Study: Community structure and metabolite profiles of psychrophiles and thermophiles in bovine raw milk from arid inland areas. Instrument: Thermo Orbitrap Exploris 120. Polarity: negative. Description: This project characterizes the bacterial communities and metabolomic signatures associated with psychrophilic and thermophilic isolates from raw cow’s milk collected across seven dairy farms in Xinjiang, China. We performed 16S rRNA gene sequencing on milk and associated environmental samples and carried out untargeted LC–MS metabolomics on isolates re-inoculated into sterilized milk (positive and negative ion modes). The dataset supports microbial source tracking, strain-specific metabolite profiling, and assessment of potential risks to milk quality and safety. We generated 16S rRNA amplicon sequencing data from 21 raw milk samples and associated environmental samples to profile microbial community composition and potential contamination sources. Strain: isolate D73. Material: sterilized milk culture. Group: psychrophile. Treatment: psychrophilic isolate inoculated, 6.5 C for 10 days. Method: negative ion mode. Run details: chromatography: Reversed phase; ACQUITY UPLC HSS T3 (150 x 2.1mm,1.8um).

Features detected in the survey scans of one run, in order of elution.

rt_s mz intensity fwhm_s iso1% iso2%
29 502.966 1.3e4 24 - -
29 112.052 1.3e4 19 - -
30 116.934 1.8e4 4 - -
30 424.989 7.2e4 33 - -
30 332.851 1.5e4 5 - -
31 311.902 1.6e4 24 - -
31 330.999 2.9e4 30 - -
32 111.020 8.2e4 47 - -
32 212.929 1.3e4 8 - -
33 275.889 2.7e4 27 - -
33 201.113 1.4e4 11 - -
33 129.056 1.5e5 5 - -
33 333.859 1.3e4 15 - -
34 348.012 4.3e4 30 - -
34 255.881 4.3e4 28 - -
34 173.056 2.5e4 4 - -
35 100.934 3.8e4 9 - -
35 116.923 1.7e4 4 - -
35 188.065 1.4e4 4 - -
35 210.932 1.2e5 29 - -
35 471.892 1.3e4 14 - -
36 220.960 1.8e4 28 - -
36 258.921 1.3e4 5 - -
36 146.054 1.3e4 2 - -
36 315.021 1.3e4 15 - -
36 116.934 1.6e4 5 - -
36 349.008 2.3e4 7 - -
36 288.937 1.8e4 7 - -
36 401.763 1.2e4 9 - -
37 194.891 2.9e4 7 - -
37 404.886 1.7e4 2 - -
37 116.923 1.8e4 4 - -
37 211.932 1.3e4 13 - -
37 157.087 1.2e4 8 - -
37 132.924 2.8e4 24 - -
37 298.918 1.3e4 10 - -
38 129.056 1.5e5 2 - -
38 209.935 3.3e4 24 - -
38 194.917 8.5e4 8 - -
38 194.918 6.3e4 6 - -
38 116.932 3.1e4 1 - -
38 173.056 2.6e4 4 - -
38 303.004 1.5e4 8 - -
38 372.902 1.2e4 37 - -
39 274.890 4.8e4 22 - -
39 100.934 3.5e4 8 - -
39 474.891 2.0e4 9 - -
39 490.901 1.9e4 5 - -
39 151.061 1.3e4 13 - -
39 337.797 1.3e5 4 - -
39 338.795 1.3e5 4 - -
39 334.798 1.1e5 4 - -
39 342.799 7.3e4 5 19 -
39 356.020 4.4e4 4 - -
39 412.923 4.0e4 5 - -
39 341.796 3.0e4 4 - -
39 416.926 2.5e4 4 - -
39 365.919 1.3e4 5 - -
39 217.854 8.5e4 3 - -
39 336.796 6.1e4 4 - -
39 376.858 4.3e4 3 - -
39 218.945 4.1e4 2 - -
39 315.894 3.1e4 3 - -
39 373.008 2.8e4 4 - -
39 336.858 2.7e4 2 - -
39 330.893 2.5e4 2 - -
39 218.853 2.5e4 3 - -
39 316.827 2.3e4 2 - -
39 410.924 2.2e4 4 - -
39 238.892 2.0e4 2 - -
39 218.905 1.6e4 1 - -
39 166.015 1.5e4 4 - -
39 358.841 1.5e4 1 - -
39 362.920 1.4e4 4 - -
39 404.943 1.2e4 4 - -
40 312.857 1.8e5 3 - -
40 174.938 1.7e5 2 - -
40 398.805 1.4e5 2 15 38
40 270.926 1.4e5 2 - -
40 316.891 1.3e5 3 28 13
40 179.883 1.3e5 2 - -
40 216.910 1.1e5 2 - -
40 396.805 1.1e5 2 - -
40 306.858 1.1e5 3 - -
40 354.062 9.2e4 2 - -
40 395.806 9.0e4 2 - -
40 152.987 8.4e4 2 - -
40 392.807 7.8e4 2 - -
40 259.840 7.7e4 1 - -
40 182.998 7.4e4 2 - -
40 308.856 7.2e4 3 - -
40 372.809 7.0e4 2 35 21
40 320.828 7.0e4 2 - -
40 397.806 6.9e4 2 - -
40 394.805 6.5e4 2 - -
40 214.860 4.6e4 3 - -
40 318.828 4.5e4 2 - -
40 191.020 4.4e4 3 - -
40 394.868 4.2e4 3 29 29
40 390.915 3.7e4 6 - -
40 317.828 3.5e4 2 - -
40 198.992 3.2e4 2 - -
40 253.915 3.0e4 2 - -
40 330.842 3.0e4 2 - -
40 197.886 2.7e4 1 - -
40 322.830 2.7e4 1 - -
40 278.881 2.5e4 2 - -
40 319.829 2.5e4 2 - -
40 274.872 2.4e4 2 - -
40 195.860 2.3e4 2 - -
40 167.002 2.2e4 2 - -
40 248.900 2.1e4 4 - -
40 368.919 2.1e4 3 - -
40 272.922 1.8e4 2 - -
40 212.981 1.7e4 2 - -
40 180.883 1.6e4 1 - -
40 186.041 1.6e4 5 - -
40 271.925 1.5e4 1 - -
40 144.916 1.5e4 5 - -
40 205.036 1.5e4 7 - -
40 227.024 1.3e4 3 - -
40 335.838 1.3e4 1 - -
40 452.878 1.3e4 2 - -
40 255.968 1.2e4 5 - -
40 168.982 1.8e5 2 - -
40 310.855 1.3e5 3 - -
40 300.966 9.1e4 5 16 -
40 194.997 8.1e4 2 - -
40 314.858 6.7e4 3 - -
40 348.903 5.6e4 2 - -
40 154.966 3.9e4 3 - -
40 196.895 3.6e4 2 - -
40 314.829 2.9e4 2 - -
40 254.912 2.6e4 2 - -
40 292.837 2.5e4 2 - -
40 210.992 1.7e4 2 - -
40 199.851 1.5e4 4 - -
40 450.790 1.4e4 2 - -
40 213.008 1.2e4 2 - -
40 309.857 1.2e5 3 - -
40 192.894 7.4e4 2 - -
40 184.959 5.5e4 2 - -
40 387.834 4.8e4 3 - -
40 232.047 3.3e4 5 - -
40 145.015 2.6e4 7 - -
40 386.833 2.4e4 3 - -
40 320.990 2.1e4 4 - -
40 454.835 2.0e4 3 - -
40 186.930 2.0e4 3 - -
40 243.018 1.9e4 2 - -
40 226.918 1.8e4 4 - -
40 164.948 1.7e4 3 - -
40 316.936 1.6e4 5 - -
40 180.913 1.6e4 3 - -
40 377.857 1.5e4 3 - -
40 292.995 1.5e4 4 - -
40 198.005 1.4e4 7 - -
40 195.915 1.4e4 3 - -
40 214.969 1.3e4 2 - -
41 390.833 6.4e4 3 13 45
41 388.833 5.1e4 3 - -
41 384.835 4.3e4 3 - -
41 389.834 3.8e4 3 - -
41 408.925 3.7e4 5 - -
41 200.987 3.4e4 2 - -
41 209.013 3.3e4 2 - -
41 290.982 2.3e4 5 - -
41 489.903 1.7e4 5 - -
41 313.856 1.5e4 2 - -
41 202.915 2.8e4 2 - -
41 486.903 1.5e4 5 - -
41 491.902 1.5e4 3 - -
41 471.892 1.4e4 5 - -
41 287.954 1.3e4 4 - -
41 210.901 1.3e4 11 - -
41 156.067 1.2e4 5 - -
41 171.911 3.1e4 9 - -
41 492.902 2.7e4 5 - -
41 271.897 2.0e4 2 - -
41 262.954 1.8e4 2 - -
41 304.915 1.6e4 1 - -
41 225.008 1.3e4 4 - -
42 101.025 1.3e5 16 - -
42 288.950 4.4e4 5 - -
42 173.958 3.9e4 2 - -
42 375.006 3.8e4 2 - -
42 298.060 2.8e4 3 - -
42 235.954 2.7e4 1 - -
42 352.857 2.3e4 2 - -
42 472.891 1.7e4 6 - -
42 198.989 1.4e4 3 - -
42 318.849 5.2e4 2 - -
42 428.838 3.6e4 2 - -
42 316.848 3.5e4 2 - -
42 290.894 3.3e4 2 - -
42 317.849 2.2e4 3 - -
42 320.851 2.0e4 3 - -
42 388.882 1.2e4 11 - -
42 424.988 4.1e4 2 - -
42 368.871 3.1e4 2 - -
